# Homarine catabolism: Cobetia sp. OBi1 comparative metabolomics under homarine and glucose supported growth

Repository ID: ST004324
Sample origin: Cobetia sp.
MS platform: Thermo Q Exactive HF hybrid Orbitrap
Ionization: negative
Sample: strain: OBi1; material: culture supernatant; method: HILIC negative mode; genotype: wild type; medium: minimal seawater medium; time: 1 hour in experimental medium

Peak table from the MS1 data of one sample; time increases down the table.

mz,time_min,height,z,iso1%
136.014,21.22,6.8e4,-,-
237.125,21.22,6.2e4,-,-
344.854,21.22,5.7e4,-,-
223.074,21.22,4.9e4,-,-
156.908,21.23,2.3e5,-,-
194.952,21.23,9.0e4,-,-
135.039,21.23,8.6e4,-,-
182.047,21.23,8.6e4,-,-
143.071,21.23,6.7e4,-,-
234.100,21.23,6.6e4,-,-
194.057,21.23,6.5e4,-,-
112.985,21.23,5.9e4,-,-
126.019,21.25,8.8e4,-,-
215.069,21.25,5.7e4,-,-
89.013,21.27,2.5e5,-,-
191.057,21.27,2.3e5,-,-
156.041,21.27,9.9e4,-,-
240.089,21.27,8.2e4,-,-
206.068,21.27,8.1e4,-,-
96.045,21.27,7.7e4,-,-
195.052,21.27,6.9e4,-,-
84.044,21.27,6.8e4,-,-
238.889,21.27,6.6e4,-,-
224.094,21.27,6.6e4,-,-
212.873,21.27,6.4e4,-,-
148.112,21.27,6.2e4,-,-
103.039,21.27,5.7e4,-,-
119.048,21.27,5.4e4,-,-
231.089,21.27,5.3e4,-,-
107.061,21.27,5.1e4,-,-
181.052,21.27,5.0e4,-,-
119.044,21.27,5.0e4,-,-
157.086,21.27,5.0e4,-,-
146.046,21.27,5.0e4,-,-
188.094,21.28,8.6e4,-,-
267.101,21.28,7.1e4,-,-
88.039,21.28,6.3e4,-,-
144.020,21.28,5.9e4,-,-
131.044,21.28,5.2e4,-,-
188.083,21.30,5.0e4,-,-
